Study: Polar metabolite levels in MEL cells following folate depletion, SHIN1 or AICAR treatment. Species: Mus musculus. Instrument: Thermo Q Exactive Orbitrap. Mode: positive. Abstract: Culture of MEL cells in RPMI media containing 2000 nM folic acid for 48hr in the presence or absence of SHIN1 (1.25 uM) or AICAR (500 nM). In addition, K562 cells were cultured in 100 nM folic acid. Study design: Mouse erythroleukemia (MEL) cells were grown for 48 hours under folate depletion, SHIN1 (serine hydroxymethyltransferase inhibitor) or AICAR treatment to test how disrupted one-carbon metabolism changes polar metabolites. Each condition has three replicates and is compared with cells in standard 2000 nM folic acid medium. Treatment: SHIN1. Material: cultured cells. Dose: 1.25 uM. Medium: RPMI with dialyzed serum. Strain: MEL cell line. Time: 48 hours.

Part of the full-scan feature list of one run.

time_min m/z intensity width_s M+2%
5.90 163.080 3.2e6 26 -
5.93 173.056 7.4e6 33 -
5.96 304.150 3.3e6 22 -
5.98 86.097 1.7e7 12 -
6.00 132.102 6.1e7 20 -
6.00 231.098 1.1e7 29 -
6.00 92.110 6.4e6 19 -
6.05 86.097 1.6e7 12 -
6.10 118.086 1.5e7 20 -
6.10 307.114 3.9e6 26 2
6.10 111.055 2.9e6 17 -
6.12 113.071 2.5e7 7 -
6.12 180.087 6.8e6 7 -
6.12 217.082 3.3e6 14 -
6.12 171.077 3.2e6 88 -
6.12 187.072 2.9e6 7 -
6.17 125.071 2.1e6 9 -
6.19 277.103 2.7e6 19 -
6.24 292.114 2.9e6 11 3
6.26 120.066 2.7e7 36 -
6.26 192.051 2.6e6 27 -
6.26 138.076 2.5e6 33 -
6.29 205.097 5.1e6 20 -
6.29 188.071 4.4e6 20 -
6.31 150.059 6.2e6 12 -
6.31 142.098 4.2e6 10 -
6.34 113.071 1.4e7 6 -
6.34 185.092 1.1e7 13 -
6.38 156.072 8.4e6 25 -
6.41 203.103 2.4e8 17 1
6.41 150.059 5.8e6 13 -
6.41 125.071 4.5e6 19 -
6.41 138.049 2.3e6 25 -
6.48 102.055 2.3e7 23 -
6.53 341.156 2.8e6 16 3
6.55 222.097 5.8e6 19 -
6.55 186.076 2.9e6 20 -
6.58 102.055 2.1e7 16 -
6.58 204.087 6.8e6 20 -
6.58 244.079 3.8e6 22 -
6.62 159.077 3.7e7 16 -
6.62 141.066 2.4e7 15 -
6.67 224.113 3.2e6 16 5
6.82 212.095 1.9e7 105 -
6.89 146.045 2.6e6 16 -
7.01 202.119 5.2e6 29 -
7.01 173.056 5.0e6 14 -
7.01 307.114 5.0e6 21 2
7.01 195.038 3.9e6 14 -
7.17 146.165 3.8e6 32 -
7.21 170.129 4.3e6 9 -
7.21 165.051 2.5e6 35 17
7.25 130.050 5.2e6 11 -
7.25 201.040 3.0e6 16 -
7.25 242.114 2.6e6 11 -
7.28 124.100 2.1e7 14 -
7.28 118.086 1.9e7 18 -
7.28 271.093 1.7e7 7 1
7.28 201.087 8.4e6 9 -
7.28 77.091 4.4e6 11 -
7.28 204.051 4.1e6 9 -
7.28 231.098 3.9e6 9 -
7.28 211.022 2.7e6 9 -
7.28 190.108 2.7e6 11 -
7.28 352.124 2.2e6 8 -
7.28 186.040 2.1e6 9 -
7.32 122.085 7.5e7 9 -
7.32 189.040 1.6e7 9 -
7.32 157.061 6.9e6 9 -
7.32 195.061 3.6e6 11 -
7.32 129.018 3.6e6 9 -
7.32 160.024 2.5e6 11 -
7.32 143.045 2.4e6 11 -
7.36 116.066 3.8e6 16 -
7.36 134.061 3.4e6 9 -
7.36 306.082 2.4e6 9 4
7.40 116.071 5.4e8 16 -
7.40 122.084 1.1e8 9 -
7.40 117.074 3.2e7 16 -
7.40 70.065 1.0e7 16 -
7.40 121.081 3.8e6 16 -
7.40 75.076 3.5e6 16 -
7.44 241.155 4.4e6 16 -
7.44 116.075 3.4e6 18 -
7.44 116.074 3.0e6 16 -
7.46 292.114 4.6e6 9 -
7.47 177.051 6.6e6 14 -
7.47 194.103 2.9e6 14 -
7.47 145.025 2.9e6 11 -
7.59 247.093 5.3e7 16 1
7.59 261.108 1.4e7 13 1
7.59 122.082 1.2e7 16 -
7.59 263.076 5.1e6 18 2
7.59 192.051 3.2e6 14 -
7.59 176.056 3.0e6 14 -
7.59 74.097 2.1e6 21 -
7.63 192.109 4.4e7 14 -
7.63 182.081 4.0e7 14 1
7.63 165.055 8.7e6 14 -
7.63 174.085 7.6e6 14 -
